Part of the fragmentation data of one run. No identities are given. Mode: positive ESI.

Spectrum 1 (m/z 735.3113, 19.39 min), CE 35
717.259 100
703.195 83
573.168 72
469.221 56
528.396 18
689.552 17
699.147 16
561.229 16
723.542 14
644.960 13

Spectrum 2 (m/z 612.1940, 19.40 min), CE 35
450.143 100
430.161 67
268.108 22
449.505 9
250.012 5
399.265 4
398.331 4
397.477 2

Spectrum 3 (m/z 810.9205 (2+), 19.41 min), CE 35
736.536 100
680.052 53
1164.507 19
666.009 14
737.415 13
788.556 11
787.751 11
722.659 10
1165.585 10
1065.355 8

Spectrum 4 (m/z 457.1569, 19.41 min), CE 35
439.279 100
295.148 69
411.109 61
442.531 43
427.264 42
370.193 36
425.267 35
403.859 34
209.123 32
336.954 31

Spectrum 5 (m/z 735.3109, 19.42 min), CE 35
717.252 100
703.333 42
469.332 41
699.131 37
633.360 32
573.326 30
543.185 28
663.546 15
561.210 15
660.290 14

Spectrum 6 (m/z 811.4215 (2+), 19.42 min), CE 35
736.942 100
680.237 35
788.503 18
1165.536 17
681.008 11
722.806 10
666.188 10
793.611 8
727.960 7
737.972 6

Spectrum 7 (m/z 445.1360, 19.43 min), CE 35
177.109 100
352.899 98
268.944 94
427.371 89
426.707 76
348.919 73
356.059 46
428.340 40
405.219 26
282.232 22

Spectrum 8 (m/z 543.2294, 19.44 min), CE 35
525.219 100
526.259 19
308.144 15
500.252 14
499.246 9
290.201 4
218.022 4
469.240 3
293.200 3
236.123 2

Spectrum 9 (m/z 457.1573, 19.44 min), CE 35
439.153 100
427.204 81
413.417 54
295.290 43
281.215 42
422.508 32
367.258 18
361.754 18
403.464 17
411.213 15

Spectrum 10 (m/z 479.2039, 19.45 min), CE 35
435.195 100
392.137 11
417.260 8
274.223 8
461.229 5
318.210 5
410.146 4
204.228 4
300.206 3
232.111 3

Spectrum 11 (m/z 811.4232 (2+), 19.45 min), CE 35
736.753 100
680.233 50
737.477 34
788.574 23
1165.523 19
666.191 15
680.988 15
722.907 14
1164.543 10
1222.563 9

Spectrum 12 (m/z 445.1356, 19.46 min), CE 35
427.116 100
177.103 54
353.046 54
268.930 46
325.177 22
335.201 18
429.987 17
348.866 17
283.200 14
410.172 13

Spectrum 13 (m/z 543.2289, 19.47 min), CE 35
525.268 100
526.290 23
500.284 15
308.133 13
499.328 8
290.179 5
218.150 3
469.258 3
293.172 3
501.372 3

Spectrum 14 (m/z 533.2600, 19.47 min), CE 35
371.148 100
209.163 83
370.270 36
500.253 10
515.155 7
341.092 6
191.167 5
501.494 4
514.143 3
352.427 3

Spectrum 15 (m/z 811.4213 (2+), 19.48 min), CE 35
736.739 100
680.254 58
737.366 43
788.358 20
1165.531 19
680.921 16
666.176 14
793.645 12
722.800 11
1164.516 9

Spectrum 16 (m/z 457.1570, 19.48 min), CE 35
439.163 100
429.331 39
281.209 35
208.209 31
427.331 29
447.754 28
413.085 24
421.391 22
449.026 21
311.272 18

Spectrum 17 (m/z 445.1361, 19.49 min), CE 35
353.070 100
426.973 70
268.982 68
177.204 57
426.342 26
285.123 22
417.192 20
387.756 18
401.921 15
345.149 13

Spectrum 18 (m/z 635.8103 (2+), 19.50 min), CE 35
618.334 100
617.194 76
575.418 58
474.060 57
221.044 47
397.270 46
548.085 33
473.093 31
455.303 30
603.385 29

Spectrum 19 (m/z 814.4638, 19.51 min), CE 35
754.396 100
574.504 8
592.477 6
634.406 4
652.488 2

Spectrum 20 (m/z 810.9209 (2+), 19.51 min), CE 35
736.604 100
680.057 50
1164.489 16
788.031 15
666.052 14
722.618 13
1165.491 10
737.459 9
1221.532 8
793.165 7

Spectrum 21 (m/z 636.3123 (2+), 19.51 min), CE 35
618.157 100
370.089 39
388.147 38
474.260 16
603.736 12
712.140 11
619.248 11
576.289 11
416.218 10
604.538 10

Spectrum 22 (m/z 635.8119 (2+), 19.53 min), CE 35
617.313 100
575.387 63
415.312 47
618.260 44
397.359 34
603.135 33
553.262 26
600.305 26
546.684 25
591.171 25

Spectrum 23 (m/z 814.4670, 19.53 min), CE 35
754.378 100
574.389 8
592.480 6
634.380 4

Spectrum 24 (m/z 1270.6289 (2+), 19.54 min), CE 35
1210.456 100
1048.487 8
1030.438 6
592.518 5
754.442 4
1252.395 3
1108.529 2

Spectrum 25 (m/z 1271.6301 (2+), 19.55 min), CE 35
1211.490 100
1210.553 53
1049.448 9
1048.558 6
1031.540 5
592.426 5
1253.620 4
1030.335 3
1091.395 3
593.444 3

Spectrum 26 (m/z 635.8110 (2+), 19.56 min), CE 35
618.156 100
617.295 100
221.218 48
397.244 45
388.326 37
603.178 32
474.405 31
575.404 29
600.211 28
626.215 26

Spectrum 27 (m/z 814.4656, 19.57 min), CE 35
754.372 100
574.397 8
592.394 7
634.321 4
652.340 3

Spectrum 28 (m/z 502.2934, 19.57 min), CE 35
236.120 100
485.252 26
250.117 9
484.326 9
179.168 6
307.248 4
324.300 4

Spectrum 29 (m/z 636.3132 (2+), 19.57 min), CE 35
618.073 100
370.244 85
388.186 38
600.081 22
276.118 21
604.433 10
619.319 8
217.088 8
564.146 8
515.171 7

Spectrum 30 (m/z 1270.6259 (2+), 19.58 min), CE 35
1210.440 100
1048.418 8
1030.367 7
754.561 4
1252.515 4
592.475 4
1108.536 2
1090.469 2

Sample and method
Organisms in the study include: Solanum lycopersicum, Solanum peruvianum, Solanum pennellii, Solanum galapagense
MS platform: LTQ-FT (Thermo Fisher Scientific)
Sample: organism: Solanum habrochaites; cultivar: LA1777; tissue: fruit
Data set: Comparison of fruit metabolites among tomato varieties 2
